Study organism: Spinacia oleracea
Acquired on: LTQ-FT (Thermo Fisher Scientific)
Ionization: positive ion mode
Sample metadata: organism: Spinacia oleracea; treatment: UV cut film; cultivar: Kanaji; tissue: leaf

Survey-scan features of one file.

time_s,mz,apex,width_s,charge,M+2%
2784,789.759,9.3e3,19,-,-
2784,394.886,8.4e3,14,-,-
2784,460.698,6.9e3,14,-,-
2786,460.704,6.9e3,14,-,-
2790,552.818,7.7e3,14,-,-
2790,552.828,7.3e3,12,-,-
2790,551.855,6.7e3,69,1,-
2792,614.239,9.7e3,10,-,-
2792,394.873,7.9e3,10,-,-
2794,350.117,1.6e4,35,-,-
2796,308.001,1.7e4,46,-,-
2796,691.015,9.8e3,10,-,-
2796,394.867,8.5e3,6,-,-
2796,552.809,8.1e3,8,-,-
2798,614.231,7.4e3,10,-,-
2800,811.920,2.0e4,53,1,-
2800,660.425,9.4e3,16,1,-
2800,614.207,7.7e3,12,-,-
2802,617.515,1.7e4,54,-,-
2802,779.569,1.5e4,45,-,-
2804,690.991,1.3e4,12,-,-
2804,614.217,1.3e4,12,-,-
2804,552.797,1.1e4,10,-,-
2804,789.702,9.3e3,20,-,-
2804,394.857,7.8e3,27,-,-
2804,502.544,7.6e3,12,-,-
2804,460.665,7.1e3,14,-,-
2808,959.653,1.4e4,45,1,-
2810,614.239,1.5e4,44,-,-
2810,551.353,1.1e4,37,1,-
2810,789.724,1.1e4,29,-,-
2810,394.870,8.1e3,10,-,-
2810,618.519,7.0e3,47,-,-
2810,460.682,6.8e3,15,-,-
2812,552.820,1.0e4,21,-,-
2812,460.687,6.9e3,14,-,-
2814,541.283,1.4e4,29,-,-
2816,856.527,1.3e4,41,-,-
2816,614.217,8.0e3,8,-,-
2818,941.623,8.1e3,43,1,25
2818,780.572,7.4e3,47,-,-
2820,958.650,2.3e4,47,-,-
2820,541.616,7.5e3,29,-,-
2820,1381.983,7.1e3,17,-,-
2821,691.007,1.5e4,27,-,-
2821,469.355,1.4e4,112,1,-
2821,425.239,9.0e3,34,-,-
2823,635.432,2.5e4,21,1,-
2823,1253.536,8.1e3,49,1,-
2825,381.036,7.7e3,8,-,-
2829,308.001,1.8e4,29,-,-
2829,839.500,1.7e4,82,1,20
2829,552.801,9.5e3,10,-,-
2829,425.234,8.2e3,14,-,-
2829,643.242,7.8e3,10,-,-
2829,502.547,7.6e3,8,-,-
2831,583.416,1.3e4,17,1,-
2831,394.875,7.3e3,14,-,-
2831,460.691,6.6e3,19,-,-
2833,552.839,1.1e4,16,-,-
2835,614.227,1.4e4,33,-,-
2835,789.715,1.2e4,21,-,-
2835,552.812,1.2e4,25,-,-
2839,552.804,1.3e4,11,-,-
2839,460.674,8.5e3,17,-,-
2841,614.209,1.2e4,9,-,-
2841,690.983,1.1e4,8,-,-
2841,394.864,9.9e3,19,-,-
2841,292.725,8.8e3,11,-,-
2841,552.791,8.7e3,15,-,-
2841,789.695,7.8e3,13,-,-
2841,394.854,7.5e3,8,-,-
2843,1184.171,2.4e4,79,1,-
2843,690.999,1.4e4,11,-,-
2843,502.553,9.6e3,31,-,-
2843,767.543,6.7e3,66,-,-
2844,789.734,1.1e4,19,-,-
2846,460.697,8.5e3,22,-,-
2848,614.252,1.3e4,7,-,-
2848,195.154,1.2e4,13,-,-
2848,502.571,8.1e3,7,-,-
2848,307.227,6.9e3,13,-,-
2850,789.743,1.1e4,18,-,-
2850,750.516,1.0e4,41,-,-
2850,789.782,9.1e3,26,3,-
2850,921.360,8.1e3,15,-,-
2850,765.510,7.1e3,66,-,-
2852,308.001,2.3e4,46,-,-
2852,309.998,2.1e4,103,-,-
2852,614.262,1.7e4,13,-,-
2852,691.042,1.6e4,11,-,-
2852,1096.618,1.5e4,70,-,-
2852,789.760,1.4e4,17,-,-
2852,394.890,1.2e4,18,-,-
2852,425.263,9.4e3,9,-,-
2852,460.702,9.3e3,9,-,-
2852,469.355,9.1e3,17,-,-
2852,921.382,9.0e3,13,-,-
2852,368.560,8.7e3,18,-,-
2854,806.544,2.2e4,48,-,-
